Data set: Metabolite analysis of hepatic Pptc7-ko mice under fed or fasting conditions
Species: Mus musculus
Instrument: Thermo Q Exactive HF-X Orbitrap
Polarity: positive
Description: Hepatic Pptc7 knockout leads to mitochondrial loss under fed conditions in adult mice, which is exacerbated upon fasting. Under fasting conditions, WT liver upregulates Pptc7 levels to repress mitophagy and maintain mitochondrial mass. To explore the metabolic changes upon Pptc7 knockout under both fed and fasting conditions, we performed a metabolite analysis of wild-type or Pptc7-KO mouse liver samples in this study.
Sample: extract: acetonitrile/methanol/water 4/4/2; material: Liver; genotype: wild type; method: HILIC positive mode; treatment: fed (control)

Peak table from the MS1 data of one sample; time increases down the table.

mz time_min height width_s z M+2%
297.2401 0.45 5.3e5 3 - -
942.7543 0.45 4.3e5 2 - -
736.5423 0.45 3.8e5 2 - -
920.7694 0.46 3.3e6 3 1 -
874.7838 0.46 3.1e6 3 1 25
313.2734 0.46 2.7e6 2 - -
634.5396 0.46 2.5e6 2 - -
267.2105 0.46 2.4e6 2 - -
922.7823 0.46 2.2e6 3 1 -
934.6397 0.46 2.1e6 2 1 -
523.4512 0.46 2.1e6 2 - -
870.7538 0.46 1.8e6 3 1 -
896.7690 0.46 1.8e6 3 1 -
339.2892 0.46 1.7e6 2 - -
898.7842 0.46 1.6e6 3 1 -
146.9803 0.46 1.6e6 10 - -
610.5406 0.46 1.6e6 2 - -
894.7534 0.46 1.5e6 3 1 -
687.4959 0.46 1.5e6 2 - -
795.6285 0.46 1.3e6 2 - -
703.4514 0.46 1.3e6 2 - -
641.5136 0.46 1.3e6 2 - -
636.5557 0.46 1.2e6 2 - -
946.7844 0.46 1.1e6 3 1 -
639.4959 0.46 1.1e6 2 - -
730.5407 0.46 1.1e6 2 - -
665.5104 0.46 1.1e6 2 - -
575.5049 0.46 1.1e6 2 - -
689.5109 0.46 1.1e6 2 - -
299.2007 0.46 8.8e5 2 - -
385.2729 0.46 7.9e5 2 - -
601.5193 0.46 7.7e5 2 - -
401.1521 0.46 7.3e5 2 - -
607.3910 0.46 6.7e5 3 - -
667.5288 0.46 6.7e5 2 - -
385.1783 0.46 5.9e5 2 - -
892.7379 0.46 5.3e5 3 - -
844.7376 0.46 5.1e5 2 - -
877.7252 0.46 4.4e5 2 - -
925.7241 0.46 4.3e5 3 - -
614.4840 0.46 4.1e5 2 - -
457.3497 0.47 2.3e6 3 - -
380.3369 0.47 2.0e6 2 - -
385.2937 0.47 1.5e6 2 - -
813.6592 0.47 6.9e5 2 - -
599.5031 0.47 5.7e5 2 - -
194.0092 0.47 2.8e6 6 - -
234.1145 0.47 2.7e6 3 - -
130.1591 0.47 2.4e6 2 - -
504.3213 0.47 1.9e6 5 - -
208.0790 0.47 1.7e6 3 - -
350.2226 0.48 2.2e6 3 - -
178.0322 0.48 1.6e6 3 - -
435.3316 0.48 1.4e6 4 - -
390.2752 0.49 3.0e6 3 - -
361.2351 0.49 2.9e6 3 - -
351.3229 0.49 2.9e6 4 - -
96.1561 0.49 1.9e6 3 - -
284.2943 0.49 1.7e6 3 - -
132.0477 0.50 2.1e6 4 - -
96.1578 0.50 2.1e6 2 - -
448.2944 0.51 2.7e6 5 - -
133.1011 0.51 2.5e6 4 - -
310.3102 0.51 2.3e6 4 - -
617.4064 0.52 3.2e6 2 - -
366.3001 0.52 2.6e6 5 - -
505.4110 0.52 1.5e6 6 - -
236.1180 0.52 3.1e6 2 - -
445.3351 0.52 3.1e6 2 - -
489.4410 0.52 2.8e6 2 - -
277.1068 0.52 2.5e6 2 - -
85.0289 0.52 1.8e6 3 - -
127.0390 0.52 1.5e6 2 - -
103.0546 0.52 1.4e6 3 - -
348.2892 0.52 1.2e6 4 - -
104.0623 0.53 2.8e6 2 - -
256.0457 0.53 2.3e6 2 - -
117.0700 0.53 2.2e6 3 - -
279.1224 0.53 2.0e6 3 - -
106.0654 0.53 1.8e6 2 - -
69.0341 0.53 1.2e6 2 - -
517.3490 0.54 3.3e6 2 - -
417.2912 0.54 3.2e6 3 - -
413.1469 0.54 3.2e6 3 - -
528.2703 0.54 2.6e6 2 - -
373.2512 0.54 2.5e6 2 - -
109.1013 0.54 2.4e6 2 - -
372.3470 0.54 2.3e6 2 - -
550.2652 0.54 2.0e6 4 - -
111.0803 0.54 1.0e6 5 - -
391.2044 0.55 2.7e6 3 - -
142.1226 0.55 1.4e6 2 - -
130.1591 0.55 1.1e6 4 - -
386.3260 0.56 3.2e6 3 - -
392.3129 0.56 2.3e6 5 - -
569.2299 0.56 2.0e6 3 - -
165.1637 0.56 1.3e6 2 - -
197.1535 0.56 8.1e5 3 - -
137.0960 0.56 7.7e5 2 - -
431.2059 0.57 2.3e6 3 - -
200.1645 0.57 2.1e6 3 - -
134.0964 0.57 1.8e6 2 - -
81.0704 0.57 1.8e6 4 - -
625.3921 0.57 1.6e6 3 - -
123.0805 0.57 1.3e6 5 - -
508.3272 0.57 1.2e6 3 - -
115.0756 0.57 1.0e6 3 - -
123.1170 0.57 9.9e5 3 - -
186.1488 0.57 9.3e5 4 - -
227.2116 0.57 2.9e6 4 - -
489.2482 0.57 2.8e6 2 - -
614.4835 0.57 2.7e6 2 - -
672.5253 0.57 2.5e6 2 - -
112.0760 0.57 2.1e6 3 - -
332.2582 0.57 1.7e6 2 - -
121.1013 0.57 1.7e6 3 - -
288.0178 0.57 1.6e6 2 - -
97.0652 0.57 1.4e6 3 - -
732.5460 0.57 1.3e6 3 - -
125.0962 0.57 1.3e6 3 - -
209.1535 0.57 9.9e5 3 - -
179.1429 0.57 8.2e5 3 - -
382.2947 0.57 7.8e5 3 - -
313.2735 0.57 6.9e5 2 - -
172.1332 0.57 6.1e5 3 - -
511.2300 0.57 6.0e5 3 - -
625.5189 0.58 3.3e6 2 1 -
272.2219 0.58 3.1e6 2 - -
904.5907 0.58 2.9e6 2 1 -
808.5125 0.58 2.8e6 3 1 -
601.5189 0.58 2.4e6 2 1 -
232.1906 0.58 2.4e6 2 - -
665.4639 0.58 2.3e6 2 - -
812.5451 0.58 2.1e6 3 1 -
884.5420 0.58 2.1e6 2 - -
180.1746 0.58 1.9e6 2 - -
300.2893 0.58 1.7e6 2 - -
344.2269 0.58 1.6e6 4 - -
563.2654 0.58 1.5e6 2 - -
859.5316 0.58 1.2e6 2 1 -
361.2734 0.58 1.0e6 3 - -
254.2477 0.58 8.2e5 2 - -
876.5594 0.58 8.1e5 2 - -
201.1597 0.58 7.7e5 3 - -
623.5029 0.59 3.2e6 3 1 -
388.2260 0.59 1.3e6 2 - -
299.1487 0.59 1.3e6 3 - -
432.2798 0.59 1.3e6 2 - -
283.1749 0.59 1.2e6 4 - -
476.3063 0.59 1.1e6 2 - -
314.1762 0.59 9.7e5 6 - -
536.2655 0.59 8.7e5 2 - -
520.3331 0.59 7.6e5 2 - -
666.3843 0.59 6.4e5 2 - -
300.2015 0.60 1.7e6 4 - -
714.5065 0.60 1.5e6 2 1 -
748.5265 0.60 1.4e6 2 1 -
818.5688 0.60 1.4e6 3 - -
724.5279 0.60 1.1e6 3 - -
750.5412 0.60 1.0e6 2 - -
481.2616 0.60 1.0e6 2 - -
745.4097 0.60 9.8e5 2 - -
820.5848 0.60 9.0e5 3 - -
778.5372 0.60 8.5e5 2 1 -
725.5299 0.60 8.5e5 2 - -
525.2880 0.60 7.7e5 2 - -
784.5171 0.60 7.5e5 3 - -
834.5268 0.60 6.1e5 6 - -
569.3139 0.60 5.9e5 2 - -
776.5609 0.60 5.4e5 2 - -
752.5571 0.60 5.2e5 2 - -
774.5402 0.60 4.4e5 4 - -
227.1756 0.60 4.4e5 8 - -
497.2356 0.60 4.1e5 2 - -
782.5682 0.60 4.1e5 4 - -
297.2171 0.60 3.5e5 6 - -
750.5051 0.60 3.4e5 5 - -
475.3259 0.61 3.1e6 5 1 -
256.1752 0.61 1.8e6 5 - -
437.2346 0.61 9.1e5 2 - -
796.5832 0.61 8.5e5 2 - -
365.1569 0.61 8.4e5 5 - -
816.5486 0.61 6.3e5 3 - -
736.4894 0.61 5.2e5 4 - -
560.2626 0.61 4.8e5 5 - -
362.2412 0.62 1.3e6 3 - -
369.1604 0.62 1.2e6 4 - -
349.1830 0.62 1.2e6 3 - -
393.2094 0.62 1.1e6 3 - -
474.2680 0.62 9.5e5 8 - -
588.4093 0.62 9.5e5 2 - -
346.3312 0.62 6.0e5 5 - -
360.3622 0.62 2.9e5 5 - -
735.3346 0.62 2.5e5 2 - -
304.2996 0.63 3.2e6 8 1 -
332.3308 0.63 2.4e6 7 1 -
305.1568 0.63 1.7e6 4 - -
233.0785 0.63 1.0e6 4 - -
75.0447 0.63 1.0e6 6 - -
196.1260 0.63 9.5e5 7 - -
